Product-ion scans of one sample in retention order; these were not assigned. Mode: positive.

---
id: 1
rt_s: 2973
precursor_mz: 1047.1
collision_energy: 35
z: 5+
mz_array: [1208.4, 1028.4, 1186.4, 1165.1, 993.8, 1269.2, 1097.0, 1029.5, 1002.2, 1142.7, 1026.5, 1300.3, 1203.9, 986.6]
intensity_array: [100.0, 88.4, 72.5, 70.0, 67.4, 54.2, 54.2, 52.7, 51.4, 49.4, 44.8, 40.3, 39.1, 37.5]

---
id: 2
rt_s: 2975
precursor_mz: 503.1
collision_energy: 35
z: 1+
mz_array: [281.1, 415.0, 485.1, 484.4, 298.5, 341.1, 409.1, 443.2, 221.1, 444.1, 483.0, 485.9, 456.8, 502.9]
intensity_array: [100.0, 24.7, 20.6, 13.1, 9.4, 7.9, 6.5, 6.2, 5.1, 4.7, 4.4, 4.2, 3.9, 3.2]

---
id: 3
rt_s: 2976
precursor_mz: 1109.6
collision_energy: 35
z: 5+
mz_array: [1220.8, 1192.9, 1222.2, 1249.6, 1216.7, 1335.4, 1096.6, 1278.8, 1250.7, 1049.9, 1167.3, 1246.1, 1064.9, 1225.0]
intensity_array: [100.0, 90.4, 66.8, 58.3, 58.1, 54.7, 53.4, 49.4, 45.8, 45.3, 42.4, 42.1, 41.0, 40.4]

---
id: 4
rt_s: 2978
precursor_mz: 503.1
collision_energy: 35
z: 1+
mz_array: [281.1, 415.1, 485.1, 341.1, 484.3, 467.1, 389.1, 298.8, 444.0, 457.2, 221.1, 461.6, 265.1, 502.7]
intensity_array: [100.0, 31.2, 26.6, 9.9, 8.2, 7.2, 4.7, 4.7, 4.4, 4.4, 4.2, 4.1, 3.7, 3.7]

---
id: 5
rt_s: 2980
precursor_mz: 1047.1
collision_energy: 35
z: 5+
mz_array: [1164.9, 1204.1, 1208.3, 1028.7, 1029.8, 1007.7, 1165.5, 1219.0, 1034.7, 1028.1, 919.4, 1339.7, 948.6, 1140.9]
intensity_array: [100.0, 92.1, 57.0, 44.2, 37.5, 34.5, 33.0, 33.0, 31.7, 29.5, 29.3, 29.1, 25.0, 24.0]

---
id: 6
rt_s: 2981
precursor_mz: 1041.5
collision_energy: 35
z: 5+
mz_array: [1162.6, 1092.0, 1148.2, 1015.3, 1157.8, 904.1, 950.3, 1205.2, 1025.4, 1201.3, 1161.9, 890.1, 1160.0, 1126.5]
intensity_array: [100.0, 92.9, 89.2, 86.3, 83.5, 82.9, 82.7, 77.5, 74.9, 72.2, 68.5, 66.1, 65.9, 65.3]

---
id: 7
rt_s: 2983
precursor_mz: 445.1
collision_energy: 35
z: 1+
mz_array: [429.0, 426.9, 341.0, 351.1, 385.8, 349.0, 358.5, 401.2, 409.2, 399.1, 387.1, 425.1, 332.6, 416.9]
intensity_array: [100.0, 48.4, 22.4, 7.0, 5.3, 5.2, 5.0, 4.9, 4.3, 4.0, 4.0, 3.9, 3.4, 3.3]

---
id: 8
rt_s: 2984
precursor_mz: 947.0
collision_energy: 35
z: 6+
mz_array: [916.2, 928.7, 919.3, 929.5, 910.0, 1192.2, 857.1, 1247.6, 1186.8, 1057.0, 697.2, 981.0, 547.1, 1153.2]
intensity_array: [100.0, 98.7, 85.3, 74.1, 72.7, 71.3, 58.3, 58.2, 57.4, 55.9, 55.4, 52.0, 45.9, 45.7]

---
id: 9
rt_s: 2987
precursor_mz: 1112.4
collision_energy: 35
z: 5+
mz_array: [1053.4, 1225.5, 959.0, 1224.7, 1171.9, 1201.7, 1196.3, 1253.3, 1343.6, 1438.2, 1202.5, 1221.3, 1045.6, 1171.2]
intensity_array: [100.0, 93.2, 92.2, 87.6, 80.1, 65.9, 65.3, 63.8, 61.0, 56.2, 52.1, 39.9, 36.7, 35.1]

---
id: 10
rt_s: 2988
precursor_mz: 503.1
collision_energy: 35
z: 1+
mz_array: [281.0, 415.1, 485.4, 484.7, 341.1, 221.0, 298.7, 484.1, 389.1, 444.2, 483.1, 457.2, 265.1, 462.1]
intensity_array: [100.0, 28.1, 16.6, 9.9, 8.9, 7.9, 7.3, 6.8, 6.4, 5.9, 5.3, 3.9, 3.8, 3.6]

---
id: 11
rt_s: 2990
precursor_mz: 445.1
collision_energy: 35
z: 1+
mz_array: [429.1, 427.0, 341.0, 386.1, 427.8, 426.3, 351.1, 409.2, 385.3, 400.7, 404.0, 425.2, 331.1]
intensity_array: [100.0, 35.0, 23.8, 7.9, 7.4, 5.8, 5.6, 5.2, 5.1, 4.8, 4.1, 3.9, 3.3]

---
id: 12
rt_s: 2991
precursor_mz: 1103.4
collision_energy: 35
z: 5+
mz_array: [1150.0, 1146.1, 1033.9, 1062.9, 1049.3, 1061.9, 1071.8, 1189.6, 1199.0, 1275.3, 1086.5, 1150.7, 1436.4, 1273.1]
intensity_array: [100.0, 50.3, 27.3, 25.6, 24.0, 22.0, 20.6, 20.1, 17.1, 16.6, 16.3, 15.6, 15.4, 14.0]

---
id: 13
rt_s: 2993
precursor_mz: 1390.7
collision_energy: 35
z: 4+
mz_array: [1556.0, 1560.5, 1316.2, 1334.8, 1583.0, 1562.4, 1561.2, 1438.5, 1047.7, 1097.8, 878.4, 1614.4, 1368.9, 1297.6]
intensity_array: [100.0, 73.1, 61.8, 48.9, 44.8, 44.1, 39.9, 39.2, 36.9, 34.9, 34.0, 32.0, 30.9, 30.8]

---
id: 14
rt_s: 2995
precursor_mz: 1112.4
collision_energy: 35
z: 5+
mz_array: [1053.3, 1196.4, 1225.3, 1201.7, 1438.1, 1171.3, 959.1, 1224.6, 1282.2, 1253.4, 1281.5, 932.4, 1045.7, 1220.7]
intensity_array: [100.0, 95.7, 77.4, 76.4, 64.1, 60.7, 58.1, 55.6, 54.1, 53.0, 44.6, 38.5, 33.8, 33.1]

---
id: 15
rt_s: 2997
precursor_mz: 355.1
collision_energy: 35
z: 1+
mz_array: [267.0, 284.9, 337.0, 339.2]
intensity_array: [100.0, 16.5, 6.8, 4.3]

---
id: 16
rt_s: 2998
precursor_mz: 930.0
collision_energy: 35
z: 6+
mz_array: [1205.5, 907.1, 1200.8, 1133.8, 758.5, 912.4, 961.1, 1161.8, 1037.6, 1138.3, 911.2, 1144.8, 1144.2, 854.2]
intensity_array: [100.0, 68.4, 63.7, 62.9, 59.9, 46.5, 46.4, 41.7, 40.8, 39.1, 37.2, 36.5, 35.3, 34.5]

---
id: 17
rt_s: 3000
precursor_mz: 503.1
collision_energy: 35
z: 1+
mz_array: [281.2, 415.0, 485.1, 341.1, 484.2, 298.6, 443.9, 457.1, 221.1, 443.0, 389.0, 467.2, 462.1, 456.3]
intensity_array: [100.0, 28.8, 28.5, 11.8, 9.5, 7.3, 7.2, 6.5, 5.5, 5.2, 5.1, 4.9, 3.8, 3.1]

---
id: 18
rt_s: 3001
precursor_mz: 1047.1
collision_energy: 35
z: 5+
mz_array: [1208.6, 1030.1, 1032.6, 1026.0, 935.8, 1162.2, 1141.9, 1255.2, 1189.7, 1391.5, 965.9, 1017.9, 1164.7, 1206.1]
intensity_array: [100.0, 83.1, 77.6, 59.5, 53.5, 52.3, 51.6, 45.0, 44.8, 41.8, 40.0, 38.3, 37.3, 33.2]

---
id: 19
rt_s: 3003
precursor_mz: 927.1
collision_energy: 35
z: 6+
mz_array: [1201.4, 903.7, 1144.5, 858.6, 1157.7, 900.3, 1296.8, 957.6, 1008.7, 972.9, 1110.7, 1138.3, 758.5, 968.8]
intensity_array: [100.0, 65.4, 50.8, 49.2, 44.0, 41.2, 36.0, 35.8, 35.4, 34.7, 34.6, 34.4, 33.6, 33.6]

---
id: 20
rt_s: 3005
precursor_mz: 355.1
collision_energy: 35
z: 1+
mz_array: [267.0, 284.9, 337.0, 339.1]
intensity_array: [100.0, 14.4, 5.0, 4.2]

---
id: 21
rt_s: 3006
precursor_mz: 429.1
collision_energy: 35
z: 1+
mz_array: [341.0, 411.1, 319.1, 359.0, 358.2, 410.5]
intensity_array: [100.0, 8.7, 5.2, 5.0, 4.2, 4.0]

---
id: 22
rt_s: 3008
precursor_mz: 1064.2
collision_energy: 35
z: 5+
mz_array: [1032.1, 1017.6, 1158.0, 1196.8, 1041.8, 1309.3, 1052.0, 1045.6, 927.9, 1044.2, 1025.0, 1030.7, 1119.5, 1036.7]
intensity_array: [100.0, 92.7, 72.6, 72.3, 71.1, 64.7, 61.4, 60.0, 55.9, 49.9, 49.0, 48.8, 44.3, 43.9]

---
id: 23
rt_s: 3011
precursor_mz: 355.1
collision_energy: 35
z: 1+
mz_array: [267.0, 284.9, 337.0, 339.1]
intensity_array: [100.0, 15.7, 5.8, 4.2]

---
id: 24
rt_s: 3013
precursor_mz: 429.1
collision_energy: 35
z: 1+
mz_array: [341.1, 358.8, 411.1, 319.0, 410.4, 358.0]
intensity_array: [100.0, 8.0, 7.7, 6.4, 4.9, 4.9]

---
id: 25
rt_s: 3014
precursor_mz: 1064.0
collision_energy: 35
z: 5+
mz_array: [1157.7, 1201.2, 1179.5, 1125.3, 1034.5, 1255.1, 1232.4, 1031.8, 1154.4, 1045.7, 1158.4, 1207.8, 1015.2, 1335.0]
intensity_array: [100.0, 97.0, 62.6, 44.0, 43.4, 41.9, 41.0, 39.6, 39.0, 38.1, 36.1, 31.2, 30.2, 28.0]

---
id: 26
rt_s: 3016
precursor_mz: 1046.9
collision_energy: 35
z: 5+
mz_array: [1013.5, 1028.5, 1029.2, 1108.2, 1016.8, 1208.0, 1020.5, 1128.2, 1186.7, 1030.2, 1150.2, 1010.0, 1106.3, 1165.0]
intensity_array: [100.0, 94.7, 78.6, 75.5, 73.5, 60.1, 59.7, 59.5, 59.2, 57.2, 55.5, 52.2, 42.8, 42.7]

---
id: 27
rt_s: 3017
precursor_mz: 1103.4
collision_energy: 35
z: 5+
mz_array: [1084.9, 1150.1, 1226.4, 1319.7, 1087.5, 1012.9, 1334.4, 1067.0, 1453.2, 1270.3, 539.0, 1138.4, 1006.7, 1012.2]
intensity_array: [100.0, 76.9, 72.9, 63.0, 57.3, 57.1, 50.9, 47.6, 47.1, 46.9, 46.3, 45.0, 44.7, 44.6]

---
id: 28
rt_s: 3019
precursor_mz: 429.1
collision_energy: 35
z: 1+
mz_array: [341.1, 358.5, 411.1, 318.9, 410.4]
intensity_array: [100.0, 9.3, 7.6, 5.6, 3.0]

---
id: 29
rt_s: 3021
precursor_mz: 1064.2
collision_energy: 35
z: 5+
mz_array: [1201.3, 1179.5, 1197.1, 1157.9, 1046.5, 1034.3, 1130.0, 1033.5, 1112.7, 1250.5, 991.8, 1017.8, 1011.5, 942.2]
intensity_array: [100.0, 95.1, 45.2, 43.3, 28.3, 27.5, 19.1, 18.0, 16.8, 16.5, 15.8, 15.4, 14.5, 12.2]

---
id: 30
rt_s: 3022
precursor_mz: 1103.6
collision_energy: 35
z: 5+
mz_array: [1150.3, 1062.2, 1085.3, 1144.5, 1185.2, 1146.3, 1151.0, 758.7, 1273.1, 1054.2, 1328.0, 1280.9, 1033.4, 1389.0]
intensity_array: [100.0, 71.7, 68.4, 54.0, 48.9, 47.9, 31.5, 27.8, 26.6, 23.4, 22.6, 21.4, 21.2, 19.3]

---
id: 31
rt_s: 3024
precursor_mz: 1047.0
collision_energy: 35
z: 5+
mz_array: [1208.7, 1164.7, 1013.9, 1204.6, 1085.2, 1025.6, 1186.8, 1030.0, 1016.0, 966.6, 1469.9, 976.8, 1267.4, 930.8]
intensity_array: [100.0, 30.8, 30.0, 28.7, 22.0, 18.5, 16.8, 16.5, 16.2, 14.5, 12.8, 11.9, 11.9, 11.5]

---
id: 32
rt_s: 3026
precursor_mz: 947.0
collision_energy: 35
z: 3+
mz_array: [929.0, 1130.1, 967.2, 887.7, 1412.4, 1297.2, 1149.0, 901.2, 916.2, 911.6, 1230.8, 1295.4, 1063.4, 1683.8]
intensity_array: [100.0, 75.8, 71.2, 68.2, 61.7, 56.8, 56.7, 55.7, 55.0, 53.6, 52.3, 51.4, 50.1, 46.7]

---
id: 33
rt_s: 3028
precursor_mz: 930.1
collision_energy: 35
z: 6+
mz_array: [907.1, 1205.2, 910.9, 1110.5, 758.6, 961.1, 903.6, 1133.6, 1183.7, 854.0, 912.6, 1144.4, 957.6, 1145.3]
intensity_array: [100.0, 76.1, 50.4, 48.5, 48.0, 47.7, 46.6, 45.4, 41.9, 34.4, 32.7, 32.6, 31.7, 29.5]

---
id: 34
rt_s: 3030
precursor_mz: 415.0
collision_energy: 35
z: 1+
mz_array: [327.0, 397.1, 344.9, 396.2, 321.2, 399.1]
intensity_array: [100.0, 14.4, 9.5, 7.3, 3.9, 3.4]

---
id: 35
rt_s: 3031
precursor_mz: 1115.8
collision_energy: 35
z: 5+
mz_array: [1175.3, 1229.1, 1103.3, 1200.5, 959.8, 1096.5, 1257.3, 1225.0, 1209.2, 958.9, 1159.3, 1104.1, 1225.9, 1286.2]
intensity_array: [100.0, 96.9, 80.1, 60.7, 50.7, 45.5, 39.7, 39.3, 38.7, 37.3, 33.8, 33.3, 32.3, 31.7]

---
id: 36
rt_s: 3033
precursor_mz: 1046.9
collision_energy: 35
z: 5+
mz_array: [1131.6, 1149.4, 1423.2, 1186.8, 1203.3, 932.8, 1164.9, 1266.7, 908.5, 1011.6, 1017.5, 979.9, 831.5, 1023.5]
intensity_array: [100.0, 69.2, 53.3, 47.2, 44.1, 43.6, 40.1, 36.3, 35.3, 33.8, 32.6, 30.8, 29.9, 27.3]

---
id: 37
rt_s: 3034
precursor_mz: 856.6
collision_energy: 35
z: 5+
mz_array: [974.7, 837.9, 992.1, 1017.9, 678.0, 835.6, 811.0, 820.6, 742.1, 796.5, 838.8, 839.5, 684.3, 927.2]
intensity_array: [100.0, 92.6, 73.4, 63.1, 62.2, 56.1, 55.5, 51.0, 47.8, 41.4, 40.6, 34.5, 33.9, 32.7]

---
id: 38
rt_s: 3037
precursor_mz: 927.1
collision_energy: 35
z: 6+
mz_array: [968.4, 1201.3, 1144.5, 858.6, 1157.8, 1138.4, 903.9, 972.8, 957.4, 1008.9, 758.6, 1110.7, 1179.6, 900.5]
intensity_array: [100.0, 99.5, 91.6, 73.1, 68.6, 65.7, 63.1, 60.3, 59.4, 53.1, 52.7, 42.8, 40.7, 39.1]

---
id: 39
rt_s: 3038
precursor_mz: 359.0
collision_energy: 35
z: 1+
mz_array: [341.2, 340.5, 270.0, 269.0, 327.2, 271.0, 288.0, 267.9, 315.1, 358.9, 342.4, 265.1, 300.0, 299.1]
intensity_array: [100.0, 26.9, 19.4, 9.5, 9.0, 7.8, 6.4, 5.4, 4.1, 4.1, 3.9, 3.6, 3.5, 3.3]

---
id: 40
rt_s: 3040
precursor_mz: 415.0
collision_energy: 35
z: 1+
mz_array: [326.9, 397.0, 344.9, 396.2, 399.1, 321.1, 344.2]
intensity_array: [100.0, 16.1, 9.3, 4.9, 4.1, 3.8, 3.2]

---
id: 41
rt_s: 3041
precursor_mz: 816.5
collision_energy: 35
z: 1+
mz_array: [798.2, 702.1, 799.2, 756.9, 675.3, 784.0, 758.9, 684.0, 773.4, 410.2, 619.5, 795.7, 782.8, 771.5]
intensity_array: [100.0, 77.0, 58.0, 39.1, 34.4, 28.0, 23.4, 22.7, 22.5, 22.4, 21.7, 19.3, 19.0, 17.7]

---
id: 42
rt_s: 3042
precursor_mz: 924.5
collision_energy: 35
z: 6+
mz_array: [996.8, 780.3, 906.4, 1197.3, 1175.6, 890.5, 968.2, 981.3, 960.1, 1001.3, 900.6, 1170.9, 758.5, 854.3]
intensity_array: [100.0, 90.1, 89.3, 87.2, 85.7, 80.4, 76.5, 65.5, 64.0, 63.3, 56.0, 53.6, 52.7, 52.6]

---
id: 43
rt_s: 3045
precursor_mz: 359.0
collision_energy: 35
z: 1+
mz_array: [341.1, 270.2, 340.4, 269.0, 327.3, 265.1, 268.1, 271.1, 343.1, 358.9, 323.2, 339.2, 287.3, 315.7]
intensity_array: [100.0, 18.4, 16.5, 14.2, 9.6, 6.4, 6.0, 5.9, 5.1, 4.8, 4.6, 4.2, 4.1, 3.5]

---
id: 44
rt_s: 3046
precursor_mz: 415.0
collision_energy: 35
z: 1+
mz_array: [327.0, 344.8, 397.0, 396.2, 321.2, 399.2]
intensity_array: [100.0, 11.7, 11.0, 6.1, 3.2, 3.1]

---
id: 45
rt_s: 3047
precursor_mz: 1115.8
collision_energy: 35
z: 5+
mz_array: [1103.5, 1102.8, 1229.1, 1096.4, 1334.1, 1099.7, 959.2, 1043.6, 1092.9, 1258.0, 1040.3, 1200.5, 1189.6, 1088.3]
intensity_array: [100.0, 67.3, 48.2, 43.6, 38.7, 38.3, 35.9, 29.5, 27.6, 27.1, 26.5, 26.1, 24.8, 23.2]

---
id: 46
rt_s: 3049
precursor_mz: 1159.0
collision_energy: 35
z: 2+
mz_array: [1720.8, 1093.1, 1135.7, 1423.6, 1136.7, 1057.7, 1141.4, 1721.5, 597.4, 1310.4, 1517.7, 1283.5, 1013.0, 1523.7]
intensity_array: [100.0, 48.4, 41.1, 29.6, 28.8, 26.9, 25.6, 22.9, 19.9, 19.2, 18.1, 17.3, 16.7, 14.3]

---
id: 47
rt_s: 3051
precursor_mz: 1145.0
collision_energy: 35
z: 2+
mz_array: [1069.8, 1127.3, 1079.1, 1120.2, 1130.2, 1107.7, 1118.1, 1296.7, 1125.2, 1192.3, 1061.7, 979.5, 1119.1, 1031.2]
intensity_array: [100.0, 70.1, 61.0, 58.6, 42.0, 41.3, 39.6, 33.1, 31.3, 30.4, 29.4, 29.1, 28.2, 24.1]

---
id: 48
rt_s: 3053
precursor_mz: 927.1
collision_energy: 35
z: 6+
mz_array: [1201.3, 758.6, 903.9, 1144.4, 1138.4, 911.1, 1182.2, 900.3, 1008.7, 957.5, 780.3, 1196.9, 1110.8, 882.1]
intensity_array: [100.0, 78.8, 65.1, 59.5, 57.3, 57.0, 55.6, 55.4, 51.0, 50.7, 48.9, 47.1, 42.3, 38.5]

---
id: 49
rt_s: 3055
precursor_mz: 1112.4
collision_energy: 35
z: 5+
mz_array: [1225.0, 1196.3, 1253.3, 1171.7, 1281.5, 1282.2, 1053.2, 1201.7, 959.1, 836.8, 1438.1, 1065.2, 1220.7, 1332.3]
intensity_array: [100.0, 40.1, 37.0, 35.6, 30.0, 29.8, 28.5, 27.2, 26.8, 25.8, 22.6, 20.4, 20.3, 17.1]

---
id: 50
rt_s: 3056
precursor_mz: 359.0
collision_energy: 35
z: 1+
mz_array: [341.1, 340.5, 270.0, 269.0, 271.0, 268.1, 318.2, 358.7, 327.0, 315.0, 265.0, 342.0, 317.4, 299.9]
intensity_array: [100.0, 32.5, 23.1, 16.2, 13.4, 12.0, 10.0, 9.9, 8.4, 5.2, 5.1, 5.1, 4.6, 4.6]

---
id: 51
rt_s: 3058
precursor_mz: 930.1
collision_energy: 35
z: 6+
mz_array: [911.9, 906.9, 758.5, 1205.2, 894.8, 1018.3, 882.0, 918.3, 904.4, 976.6, 1047.7, 903.7, 1183.9, 1129.5]
intensity_array: [100.0, 99.7, 85.6, 84.9, 68.9, 68.3, 66.3, 60.7, 53.6, 53.1, 52.9, 51.6, 51.2, 48.5]

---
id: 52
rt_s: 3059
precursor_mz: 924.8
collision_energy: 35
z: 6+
mz_array: [1175.1, 981.3, 897.0, 963.9, 1010.8, 1197.2, 1113.5, 1138.7, 1132.5, 907.9, 907.0, 1040.0, 890.6, 997.1]
intensity_array: [100.0, 95.8, 70.1, 68.8, 68.3, 61.3, 59.2, 59.2, 59.1, 56.1, 55.5, 53.8, 51.1, 49.6]

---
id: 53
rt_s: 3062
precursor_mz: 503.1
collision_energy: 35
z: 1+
mz_array: [281.2, 415.1, 485.1, 341.1, 484.1, 221.2, 443.1, 467.4, 389.1, 457.2, 265.1, 486.1, 444.0, 409.1]
intensity_array: [100.0, 24.9, 19.9, 11.7, 9.9, 7.0, 5.8, 5.4, 5.2, 4.6, 4.1, 3.8, 3.4, 3.4]

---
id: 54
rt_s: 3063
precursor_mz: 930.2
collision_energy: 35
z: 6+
mz_array: [758.6, 903.6, 907.4, 1094.6, 1014.7, 1144.9, 911.2, 998.3, 1181.9, 964.4, 1196.4, 960.4, 1111.0, 913.9]
intensity_array: [100.0, 82.2, 75.9, 54.0, 52.5, 44.6, 43.8, 43.5, 42.7, 40.3, 40.2, 39.0, 37.9, 36.9]

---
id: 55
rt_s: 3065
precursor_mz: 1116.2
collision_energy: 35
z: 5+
mz_array: [1103.1, 1056.4, 1094.7, 1286.3, 1209.3, 1103.7, 1099.4, 1174.6, 1257.7, 1213.0, 1235.7, 1339.0, 1093.0, 1159.8]
intensity_array: [100.0, 61.9, 48.5, 47.1, 43.3, 42.2, 39.1, 38.5, 37.3, 35.9, 35.0, 32.7, 31.4, 29.8]

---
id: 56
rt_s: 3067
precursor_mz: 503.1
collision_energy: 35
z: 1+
mz_array: [281.0, 415.1, 485.1, 484.3, 341.1, 298.7, 221.2, 457.1, 483.1, 409.1, 389.2, 466.7, 444.0, 502.9]
intensity_array: [100.0, 32.3, 21.4, 15.3, 12.8, 6.6, 6.6, 5.7, 5.0, 4.5, 4.4, 4.1, 3.7, 3.4]

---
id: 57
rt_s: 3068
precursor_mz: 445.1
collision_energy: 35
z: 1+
mz_array: [429.1, 427.1, 341.1, 428.4, 351.1, 401.3, 386.1, 426.4, 425.1, 409.1, 399.0, 358.9, 400.4, 403.3]
intensity_array: [100.0, 39.8, 22.1, 10.5, 10.3, 6.6, 6.4, 6.4, 6.1, 5.9, 4.3, 4.1, 3.6, 3.4]

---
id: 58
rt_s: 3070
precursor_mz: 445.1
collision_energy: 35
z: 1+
mz_array: [428.9, 427.0, 341.1, 351.1, 425.2, 331.1, 386.2, 333.2, 444.9, 309.0, 409.2]
intensity_array: [100.0, 35.4, 28.3, 9.0, 8.1, 6.7, 6.0, 5.1, 3.9, 3.6, 3.4]

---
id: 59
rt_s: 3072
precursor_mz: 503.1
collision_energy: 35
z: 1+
mz_array: [281.1, 415.1, 485.1, 341.1, 298.6, 221.1, 484.4, 467.0, 389.1, 414.2, 444.1, 443.3, 265.1, 409.1]
intensity_array: [100.0, 20.3, 17.6, 12.1, 11.5, 7.9, 7.5, 7.1, 6.2, 4.5, 4.4, 4.3, 4.2, 4.0]

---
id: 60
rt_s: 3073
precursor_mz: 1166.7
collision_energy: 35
mz_array: [1148.2, 1151.5, 1139.0, 1136.4, 1149.6, 1139.9, 1059.5, 1111.9, 1030.7, 964.3, 1107.5, 1124.3, 901.7, 1039.4]
intensity_array: [100.0, 93.2, 71.5, 62.7, 61.4, 61.3, 34.8, 33.9, 33.5, 31.9, 27.8, 20.5, 20.1, 18.2]

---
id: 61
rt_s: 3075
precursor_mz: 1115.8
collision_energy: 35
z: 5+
mz_array: [1103.6, 1229.3, 1213.5, 1225.2, 927.7, 1334.6, 1175.0, 964.6, 1257.7, 1178.0, 943.2, 1100.2, 1267.0, 1254.0]
intensity_array: [100.0, 79.9, 57.0, 45.5, 38.8, 35.1, 34.7, 34.5, 33.0, 28.1, 26.7, 26.3, 26.1, 25.0]

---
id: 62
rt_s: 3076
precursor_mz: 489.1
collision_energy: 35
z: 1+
mz_array: [401.1, 471.0, 470.2, 453.2, 429.9, 375.3, 395.2, 469.0, 443.2, 428.9, 418.3, 374.6, 452.4, 391.0]
intensity_array: [100.0, 39.1, 19.2, 9.5, 9.0, 8.8, 8.3, 7.4, 5.8, 5.0, 4.3, 4.1, 3.6, 3.2]

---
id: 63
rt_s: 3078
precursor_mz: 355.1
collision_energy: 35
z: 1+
mz_array: [267.0, 284.9, 336.9, 339.1]
intensity_array: [100.0, 16.0, 6.5, 4.1]

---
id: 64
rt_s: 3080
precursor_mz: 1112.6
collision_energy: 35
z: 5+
mz_array: [1225.3, 1171.9, 959.0, 1253.2, 1196.2, 1201.4, 1258.5, 1281.8, 1171.0, 1326.4, 932.7, 951.5, 1429.1, 1053.1]
intensity_array: [100.0, 63.3, 53.4, 51.6, 46.7, 39.3, 38.5, 36.1, 34.0, 31.4, 29.3, 27.6, 27.3, 26.6]

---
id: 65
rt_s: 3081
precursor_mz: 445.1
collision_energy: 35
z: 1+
mz_array: [429.0, 427.2, 341.2, 351.0, 426.3, 425.0, 385.7, 403.8, 331.1, 409.2, 399.0]
intensity_array: [100.0, 34.6, 14.5, 14.3, 7.1, 7.0, 6.8, 5.2, 4.1, 3.7, 3.3]

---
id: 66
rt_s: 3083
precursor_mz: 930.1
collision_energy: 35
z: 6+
mz_array: [1993.0, 1030.7, 911.0, 1161.8, 1144.7, 1205.3, 960.6, 903.5, 1089.3, 872.3, 901.7, 907.2, 1037.2, 1018.3]
intensity_array: [100.0, 49.7, 42.7, 38.0, 36.3, 35.0, 34.3, 33.5, 32.1, 32.1, 30.9, 27.9, 27.6, 27.3]

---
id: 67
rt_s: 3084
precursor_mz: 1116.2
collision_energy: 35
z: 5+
mz_array: [1225.0, 1343.3, 1063.9, 1099.8, 1043.9, 1228.4, 1097.8, 846.0, 1103.7, 1175.7, 1227.0, 1054.3, 1143.3, 1413.9]
intensity_array: [100.0, 84.6, 64.7, 61.3, 57.4, 52.5, 48.9, 48.9, 47.6, 43.5, 42.2, 38.8, 38.0, 37.2]

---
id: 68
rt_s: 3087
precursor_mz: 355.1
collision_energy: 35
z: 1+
mz_array: [267.0, 284.9, 337.2, 339.1]
intensity_array: [100.0, 16.5, 4.3, 3.9]

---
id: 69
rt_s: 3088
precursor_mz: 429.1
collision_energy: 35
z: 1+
mz_array: [341.1, 411.1, 358.7, 393.2, 319.1, 410.2, 335.1]
intensity_array: [100.0, 8.8, 8.6, 5.0, 4.0, 3.4, 3.0]

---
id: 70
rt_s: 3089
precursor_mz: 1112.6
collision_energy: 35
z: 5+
mz_array: [1225.4, 1171.6, 1196.5, 1202.2, 1224.6, 1281.9, 959.0, 1201.4, 1053.0, 1253.2, 1437.6, 1143.3, 1334.5, 1438.5]
intensity_array: [100.0, 60.2, 48.7, 47.0, 42.2, 35.0, 34.8, 33.3, 30.0, 29.0, 27.6, 26.8, 26.3, 25.3]

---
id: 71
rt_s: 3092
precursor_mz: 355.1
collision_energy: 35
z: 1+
mz_array: [267.0, 284.9, 337.1, 339.3]
intensity_array: [100.0, 15.6, 5.1, 3.1]

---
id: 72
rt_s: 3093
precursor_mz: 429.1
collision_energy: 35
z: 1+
mz_array: [341.1, 411.1, 358.9, 393.0, 358.1, 319.1, 410.2, 315.1, 335.1]
intensity_array: [100.0, 6.8, 6.3, 5.0, 5.0, 4.5, 3.5, 3.3, 3.1]

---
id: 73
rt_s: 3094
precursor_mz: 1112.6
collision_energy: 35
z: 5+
mz_array: [1224.8, 959.0, 1225.6, 1171.5, 1438.0, 1196.4, 1438.8, 1281.8, 1202.3, 1253.7, 1253.1, 1335.0, 1251.0, 1343.6]
intensity_array: [100.0, 90.4, 56.3, 55.5, 53.1, 48.8, 45.8, 45.4, 43.2, 42.1, 41.5, 35.9, 34.4, 33.8]

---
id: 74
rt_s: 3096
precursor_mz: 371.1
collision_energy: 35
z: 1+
mz_array: [355.1, 277.1, 353.2, 257.0, 352.4, 330.1, 282.3, 283.2, 147.1, 351.0, 325.2, 259.2, 329.3]
intensity_array: [100.0, 40.7, 36.2, 25.0, 18.4, 7.2, 7.0, 5.1, 4.9, 4.7, 3.5, 3.4, 3.2]

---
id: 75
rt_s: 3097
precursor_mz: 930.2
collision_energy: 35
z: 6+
mz_array: [914.6, 903.3, 911.2, 854.0, 902.3, 968.7, 996.1, 858.5, 998.7, 917.9, 881.5, 898.0, 916.8, 850.1]
intensity_array: [100.0, 95.2, 74.7, 70.5, 68.0, 60.8, 51.7, 51.2, 44.5, 43.4, 42.7, 42.1, 41.4, 40.5]

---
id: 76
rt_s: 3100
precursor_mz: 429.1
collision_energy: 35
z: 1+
mz_array: [341.0, 358.5, 411.0, 319.0, 393.1]
intensity_array: [100.0, 9.9, 8.6, 5.2, 3.6]

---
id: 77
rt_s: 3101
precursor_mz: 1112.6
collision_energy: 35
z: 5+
mz_array: [1225.1, 1196.3, 958.9, 1281.8, 1266.4, 1096.8, 1220.6, 1437.7, 1201.8, 1094.7, 1172.0, 1171.2, 1253.3, 1083.8]
intensity_array: [100.0, 37.7, 28.6, 22.2, 21.1, 21.0, 20.9, 20.7, 19.6, 19.1, 18.3, 17.6, 17.0, 14.8]

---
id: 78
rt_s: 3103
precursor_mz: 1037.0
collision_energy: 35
mz_array: [1012.7, 1018.6, 1020.3, 951.7, 1019.4, 856.1, 967.9, 1000.7, 1016.8, 1023.9, 1013.9, 379.7, 1005.4, 1003.0]
intensity_array: [100.0, 35.7, 29.1, 24.3, 20.2, 18.3, 16.6, 16.2, 16.1, 15.9, 14.0, 12.4, 12.2, 11.8]

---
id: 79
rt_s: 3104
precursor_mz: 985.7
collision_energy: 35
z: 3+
mz_array: [1028.7, 1003.6, 1008.7, 967.0, 941.0, 967.9, 1102.8, 955.7, 1156.5, 870.9, 1264.5, 1062.2, 1152.5, 1179.2]
intensity_array: [100.0, 67.1, 49.4, 47.9, 46.5, 46.3, 42.2, 37.6, 37.3, 34.5, 34.3, 32.0, 30.4, 26.9]

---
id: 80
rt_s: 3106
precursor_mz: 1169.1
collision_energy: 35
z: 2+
mz_array: [1141.4, 1343.8, 1211.6, 1155.2, 1304.5, 1306.5, 1188.1, 1138.7, 1151.2, 1421.1, 1178.6, 1391.7, 1064.9, 1077.2]
intensity_array: [100.0, 69.3, 55.6, 54.2, 46.4, 45.1, 44.2, 38.7, 38.2, 29.0, 28.6, 25.3, 23.5, 22.4]

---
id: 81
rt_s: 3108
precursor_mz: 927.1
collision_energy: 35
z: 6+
mz_array: [1201.3, 1157.8, 968.5, 911.1, 1129.7, 882.3, 903.7, 854.3, 758.5, 858.5, 780.1, 900.4, 1138.3, 957.8]
intensity_array: [100.0, 81.5, 78.2, 70.5, 54.4, 48.0, 47.0, 46.6, 46.1, 45.5, 43.3, 43.3, 40.3, 39.4]

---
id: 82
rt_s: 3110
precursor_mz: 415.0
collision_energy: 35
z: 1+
mz_array: [327.0, 397.2, 344.9, 396.2, 321.0, 301.1, 399.1, 355.3]
intensity_array: [100.0, 12.8, 8.3, 5.8, 4.6, 3.6, 3.2, 3.1]

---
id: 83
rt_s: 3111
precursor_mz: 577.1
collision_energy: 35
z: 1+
mz_array: [559.2, 558.3, 518.2, 483.0, 541.0, 463.1, 281.2, 221.2, 489.0, 441.1, 415.1, 557.2, 532.6, 355.0]
intensity_array: [100.0, 47.1, 35.4, 33.8, 30.4, 29.1, 22.8, 20.0, 18.9, 18.2, 17.4, 17.3, 15.8, 13.4]

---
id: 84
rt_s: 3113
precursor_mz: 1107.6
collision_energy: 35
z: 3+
mz_array: [1089.0, 1173.1, 1176.5, 1076.6, 1069.8, 1155.2, 1063.7, 1150.6, 1094.4, 1433.1, 1035.3, 1279.6, 1017.9, 1190.6]
intensity_array: [100.0, 86.2, 85.5, 82.1, 77.0, 71.3, 62.5, 52.4, 49.8, 49.6, 46.8, 46.1, 45.0, 43.4]

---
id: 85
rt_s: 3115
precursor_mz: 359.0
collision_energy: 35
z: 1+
mz_array: [341.0, 269.1, 270.0, 327.0, 358.7, 268.1, 271.1, 315.0, 317.0, 323.2, 286.6, 287.8, 339.0, 342.0]
intensity_array: [100.0, 18.8, 15.0, 12.4, 7.9, 6.2, 6.1, 5.0, 4.8, 3.5, 3.5, 3.3, 3.1, 3.1]

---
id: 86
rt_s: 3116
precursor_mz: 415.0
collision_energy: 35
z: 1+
mz_array: [327.0, 397.1, 344.7, 320.9, 399.1, 396.5, 300.9]
intensity_array: [100.0, 15.1, 10.2, 7.2, 5.0, 4.4, 3.5]

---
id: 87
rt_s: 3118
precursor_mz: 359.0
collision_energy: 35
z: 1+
mz_array: [341.1, 340.5, 270.1, 269.1, 327.1, 271.1, 264.9, 342.2, 268.1, 358.9, 339.0, 315.0, 318.2, 313.2]
intensity_array: [100.0, 32.3, 29.6, 17.8, 12.2, 10.5, 10.1, 9.3, 9.3, 9.2, 7.2, 6.8, 6.2, 6.2]

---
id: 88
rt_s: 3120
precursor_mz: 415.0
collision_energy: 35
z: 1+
mz_array: [327.0, 397.1, 344.7, 399.2, 396.3, 321.1]
intensity_array: [100.0, 14.9, 11.5, 5.7, 5.4, 4.2]

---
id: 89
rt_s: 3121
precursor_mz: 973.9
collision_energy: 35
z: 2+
mz_array: [1045.2, 1017.0, 1149.6, 1104.9, 1017.7, 1068.0, 959.3, 1055.4, 1060.4, 1096.5, 1004.5, 1073.9, 1077.6, 925.2]
intensity_array: [100.0, 99.5, 98.4, 92.5, 90.5, 90.2, 85.5, 76.8, 70.4, 69.1, 65.2, 64.9, 62.2, 59.6]

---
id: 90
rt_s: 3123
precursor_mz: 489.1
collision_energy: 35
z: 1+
mz_array: [401.1, 471.1, 470.4, 430.0, 395.0, 429.0, 453.1, 375.0, 394.1, 443.4, 393.0, 469.2, 445.3, 442.7]
intensity_array: [100.0, 34.5, 23.6, 10.4, 9.4, 9.0, 8.4, 6.8, 5.1, 4.8, 4.7, 4.6, 3.8, 3.7]

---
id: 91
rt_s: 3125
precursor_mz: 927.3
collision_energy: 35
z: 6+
mz_array: [1201.2, 903.9, 858.6, 1158.0, 957.6, 1129.4, 854.1, 758.4, 780.0, 900.4, 999.7, 1196.9, 973.1, 845.7]
intensity_array: [100.0, 94.2, 71.6, 68.4, 61.8, 59.3, 56.0, 54.2, 53.3, 47.1, 44.1, 44.1, 41.3, 41.0]

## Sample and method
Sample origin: Homo sapiens
MS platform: Thermo LTQ XL
This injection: method: gel loaded with 2ug_Protein; fraction: gel slice S; material: sweat; treatment: exercise on treadmill; chromatography: Reversed phase; Easy-Spray PepMap 50µm x 150µm, 100Å, 2µm
Data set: The in-gel proteomic characterization of exercise-induced sweat - (part III)
